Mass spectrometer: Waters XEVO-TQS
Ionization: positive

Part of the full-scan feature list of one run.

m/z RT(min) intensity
565.113 4.75 4.1e6
564.921 4.75 4.1e6
564.857 4.75 3.9e6
174.362 4.85 4.2e6
534.007 4.98 6.0e6
648.000 4.98 4.8e6
173.210 4.98 4.7e6
648.128 4.98 4.3e6
648.064 4.98 4.0e6
533.943 5.00 9.6e6
534.263 5.00 6.8e6
533.879 5.00 6.3e6
534.327 5.00 6.3e6
534.071 5.00 6.1e6
533.815 5.00 6.1e6
534.199 5.00 6.0e6
534.135 5.00 6.0e6
533.687 5.00 5.9e6
533.751 5.00 5.1e6
647.808 5.00 4.4e6
534.519 5.00 4.0e6
608.445 5.01 9.8e6
607.549 5.01 8.8e6
608.509 5.01 7.7e6
608.637 5.01 7.0e6
609.213 5.01 5.3e6
608.829 5.01 4.8e6
608.957 5.01 4.7e6
607.997 5.03 1.7e7
608.061 5.03 1.4e7
608.125 5.03 1.3e7
607.933 5.03 1.3e7
607.741 5.03 1.2e7
608.189 5.03 1.2e7
607.869 5.03 1.2e7
608.253 5.03 1.2e7
607.805 5.03 1.2e7
608.317 5.03 1.1e7
607.613 5.03 1.1e7
607.677 5.03 1.0e7
608.381 5.03 1.0e7
608.701 5.03 7.2e6
608.573 5.03 6.4e6
608.765 5.03 5.2e6
608.893 5.03 4.5e6
609.149 5.03 3.9e6
475.122 5.05 4.7e6
173.786 5.06 4.4e6
474.994 5.06 4.2e6
453.104 5.08 1.9e7
453.232 5.08 1.8e7
452.784 5.08 1.6e7
452.976 5.08 1.6e7
452.848 5.08 1.6e7
452.720 5.08 1.6e7
453.424 5.08 1.4e7
453.360 5.08 1.4e7
452.656 5.08 1.4e7
452.528 5.08 6.4e6
453.744 5.08 5.7e6
453.040 5.10 1.8e7
453.168 5.10 1.7e7
452.912 5.10 1.6e7
453.296 5.10 1.4e7
452.592 5.10 1.0e7
453.680 5.10 7.5e6
453.552 5.10 7.3e6
453.872 5.10 6.6e6
454.320 5.10 6.3e6
475.058 5.10 6.2e6
454.128 5.10 5.9e6
453.936 5.10 5.3e6
454.256 5.10 5.2e6
454.064 5.10 5.1e6
454.000 5.10 4.9e6
475.186 5.10 4.7e6
454.192 5.10 4.5e6
474.802 5.10 4.0e6
453.488 5.11 8.7e6
453.616 5.11 7.1e6
453.808 5.11 4.6e6
454.448 5.11 4.0e6
691.907 5.21 5.5e6
692.227 5.23 4.6e6
692.099 5.23 4.5e6
692.035 5.23 4.4e6
691.779 5.25 4.7e6
651.840 5.26 1.1e7
651.648 5.26 8.6e6
577.658 5.26 7.2e6
577.594 5.26 5.0e6
578.490 5.26 4.8e6
651.520 5.26 4.1e6
652.032 5.28 1.3e7
652.288 5.28 1.2e7
651.904 5.28 1.2e7
652.160 5.28 1.1e7
652.096 5.28 1.1e7
651.968 5.28 1.1e7
651.776 5.28 1.0e7
652.224 5.28 9.9e6
577.978 5.28 8.8e6
651.712 5.28 8.4e6
578.170 5.28 8.4e6
577.914 5.28 7.7e6
578.106 5.28 7.4e6
577.786 5.28 7.4e6
578.234 5.28 7.1e6
578.042 5.28 7.0e6
577.850 5.28 6.7e6
652.480 5.28 6.6e6
652.416 5.28 6.6e6
577.722 5.28 6.4e6
651.584 5.28 6.3e6
652.608 5.28 6.2e6
578.362 5.28 5.8e6
652.736 5.28 5.7e6
652.864 5.28 5.7e6
652.672 5.28 5.4e6
578.298 5.28 5.3e6
652.544 5.28 4.9e6
652.928 5.28 4.9e6
578.554 5.28 4.6e6
578.426 5.28 4.5e6
652.992 5.28 4.1e6
652.352 5.30 9.5e6
192.219 5.38 4.9e6
174.042 5.43 4.2e6
173.146 5.48 4.1e6
696.132 5.51 8.4e6
696.068 5.51 7.5e6
695.684 5.51 7.2e6
696.196 5.51 7.2e6
695.748 5.51 6.8e6
696.324 5.51 6.6e6
695.812 5.51 6.5e6
696.516 5.51 4.4e6
622.078 5.53 1.2e7
622.014 5.53 1.1e7
622.142 5.53 1.0e7
621.886 5.53 9.3e6
622.206 5.53 9.3e6
621.822 5.53 9.3e6
621.950 5.53 8.9e6
696.004 5.53 8.7e6
622.270 5.53 8.7e6
621.758 5.53 8.4e6
695.876 5.53 8.2e6
695.940 5.53 7.8e6
622.334 5.53 7.7e6
696.260 5.53 6.9e6
621.694 5.53 6.7e6
622.462 5.53 6.3e6
621.630 5.53 6.1e6
622.526 5.53 6.1e6
696.388 5.53 6.1e6
622.590 5.53 4.9e6
622.718 5.53 4.6e6
695.620 5.53 4.4e6
696.452 5.53 4.4e6
622.846 5.53 3.9e6
622.398 5.55 6.7e6
138.583 5.60 4.5e6
138.519 5.61 4.5e6
150.168 5.66 4.4e6
740.039 5.73 4.4e6
739.847 5.73 4.2e6
740.103 5.73 4.0e6
147.736 5.73 3.9e6
739.975 5.75 6.0e6
740.231 5.75 5.2e6
740.295 5.75 4.7e6
739.783 5.75 4.4e6
740.359 5.75 3.9e6
666.113 5.76 8.5e6
666.241 5.76 7.9e6
665.921 5.76 7.7e6
665.985 5.76 7.1e6
665.793 5.76 6.3e6
666.305 5.76 6.1e6
665.857 5.76 6.1e6
666.497 5.76 5.4e6
666.369 5.76 4.5e6
666.177 5.78 8.5e6
666.049 5.78 7.2e6
665.665 5.78 5.7e6
665.729 5.78 4.9e6
666.433 5.78 3.9e6
120.598 5.80 3.9e6
131.351 5.91 4.2e6
174.106 5.97 4.8e6
226.654 5.97 4.0e6
710.085 6.00 4.9e6
709.765 6.00 3.9e6
149.656 6.10 4.0e6
129.942 6.17 4.8e6
120.534 6.18 4.3e6
164.313 6.18 4.2e6
288.931 6.25 4.4e6
225.886 6.33 4.5e6
225.950 6.33 4.2e6
226.142 6.35 5.2e6
225.694 6.35 4.3e6
225.822 6.35 4.0e6
120.214 6.35 3.9e6
225.630 6.37 4.3e6
192.155 6.37 4.0e6
254.112 6.38 4.1e6
191.835 6.42 4.5e6
226.270 6.42 4.0e6
147.352 6.43 4.4e6
195.164 6.48 4.0e6
149.848 6.57 5.4e6
174.170 6.63 4.6e6
226.526 6.63 3.9e6
159.257 6.67 4.6e6
226.910 6.68 5.4e6
173.466 6.68 3.9e6
157.337 6.70 6.0e6
191.963 6.73 4.2e6
139.095 6.75 4.8e6
222.942 6.77 1.0e7
222.686 6.77 9.6e6
223.134 6.77 7.9e6
222.430 6.77 7.3e6
172.698 6.77 4.7e6
172.634 6.77 4.0e6
222.814 6.78 1.1e7
223.070 6.78 1.1e7
222.622 6.78 9.4e6
222.494 6.78 7.8e6
223.198 6.78 7.7e6
222.558 6.78 7.6e6
223.262 6.78 6.3e6
223.006 6.80 1.1e7
222.878 6.80 1.1e7
222.750 6.80 9.9e6
191.323 6.80 4.8e6
138.711 6.80 4.6e6
119.702 6.80 4.2e6
223.966 6.80 4.1e6
142.807 6.80 4.1e6
173.658 6.80 4.1e6
222.366 6.82 3.9e6
223.326 6.85 4.8e6
121.942 6.87 4.0e6
227.230 6.88 4.4e6
147.224 6.92 8.1e6
227.166 6.92 5.5e6
180.378 6.92 4.1e6
142.551 6.97 4.2e6
189.915 6.97 3.9e6
226.974 6.98 4.8e6
172.954 6.98 4.2e6
190.363 7.00 8.1e6
146.392 7.00 7.1e6
217.053 7.03 6.6e6
279.266 7.05 5.4e6
216.605 7.05 5.2e6
216.861 7.07 7.8e6
217.181 7.07 6.7e6
216.797 7.08 5.5e6
120.086 7.08 4.8e6
216.541 7.08 4.7e6
216.925 7.10 6.7e6
217.245 7.10 6.4e6
216.989 7.10 6.4e6
194.908 7.10 4.9e6
217.309 7.10 4.8e6
216.669 7.10 4.4e6
74.770 7.12 1.3e7
191.131 7.12 1.1e7
217.117 7.12 6.0e6
216.733 7.12 5.7e6
189.595 7.12 4.2e6
226.590 7.15 4.1e6
229.726 7.17 4.5e6
160.473 7.17 4.0e6
173.978 7.20 4.7e6
218.397 7.22 4.5e6
278.818 7.24 6.3e6
119.766 7.24 4.0e6
74.642 7.25 1.2e7
146.456 7.25 8.6e6
138.775 7.25 5.5e6
278.498 7.25 5.1e6
189.787 7.25 4.7e6
301.156 7.27 4.5e6
279.330 7.27 4.3e6
121.750 7.30 4.4e6
173.274 7.30 4.2e6
75.090 7.32 1.2e7
74.834 7.34 1.4e7
120.086 7.34 4.4e6
230.110 7.34 4.2e6
163.417 7.35 4.2e6
252.896 7.35 4.0e6
326.502 7.37 1.3e7
329.126 7.37 1.1e7
326.438 7.37 1.1e7
98.964 7.37 9.8e6
146.520 7.37 9.4e6
330.854 7.37 5.4e6
330.790 7.37 5.2e6
250.528 7.37 4.2e6
130.070 7.37 3.9e6
328.742 7.39 1.9e7
328.678 7.39 1.7e7
328.870 7.39 1.7e7
326.694 7.39 1.6e7
326.758 7.39 1.5e7
328.806 7.39 1.4e7
328.614 7.39 1.4e7
98.772 7.39 1.2e7
328.550 7.39 1.2e7
329.062 7.39 1.1e7
328.422 7.39 1.1e7
99.156 7.39 1.0e7
98.452 7.39 1.0e7
99.092 7.39 1.0e7
327.206 7.39 9.7e6
329.190 7.39 8.1e6
99.220 7.39 7.4e6
330.919 7.39 6.2e6
327.270 7.39 5.9e6
330.727 7.39 5.6e6
250.720 7.39 5.1e6
278.434 7.39 5.1e6
226.846 7.39 4.9e6
330.598 7.39 4.8e6
330.406 7.39 4.5e6
331.047 7.39 4.4e6
251.168 7.39 4.2e6
250.656 7.39 4.2e6
326.886 7.40 1.8e7
326.950 7.40 1.6e7
326.630 7.40 1.4e7
328.934 7.40 1.3e7
328.486 7.40 1.3e7
328.998 7.40 1.2e7
98.836 7.40 1.2e7
98.708 7.40 1.1e7
98.516 7.40 9.8e6
98.580 7.40 9.4e6
328.358 7.40 9.3e6
327.142 7.40 9.1e6
98.388 7.40 7.6e6
330.982 7.40 6.7e6
328.294 7.40 6.4e6
330.662 7.40 5.5e6
329.254 7.40 5.4e6
331.110 7.40 5.4e6
226.974 7.40 5.3e6
250.912 7.40 4.7e6
250.592 7.40 4.5e6
98.324 7.40 4.3e6
251.040 7.40 4.2e6
229.790 7.40 4.1e6
331.174 7.40 4.0e6
326.822 7.42 1.7e7
327.014 7.42 1.5e7
326.566 7.42 1.3e7
327.078 7.42 1.2e7
98.900 7.42 1.1e7
326.374 7.42 9.4e6
326.310 7.42 9.1e6
174.682 7.42 7.8e6
330.534 7.42 6.5e6
138.967 7.42 5.8e6
250.784 7.42 5.1e6
330.470 7.42 4.7e6
251.104 7.42 4.4e6
250.848 7.44 4.7e6
250.976 7.44 4.6e6
328.230 7.44 4.1e6
99.028 7.45 1.2e7
98.644 7.45 1.1e7
174.746 7.45 7.9e6
74.450 7.47 8.8e6
138.839 7.47 5.7e6
130.006 7.49 5.0e6
119.830 7.49 4.7e6
194.908 7.49 4.5e6
229.982 7.49 4.3e6
173.850 7.50 4.7e6
131.351 7.54 4.2e6
219.102 7.55 1.3e8
220.382 7.55 2.2e7
276.770 7.55 6.5e6
277.154 7.55 6.3e6
276.898 7.55 6.3e6
241.439 7.55 4.6e6
120.662 7.55 4.3e6
256.993 7.55 3.9e6
256.865 7.55 3.8e6
219.038 7.57 1.3e8
218.974 7.57 1.3e8
218.910 7.57 1.3e8
218.846 7.57 1.3e8
219.166 7.57 1.3e8
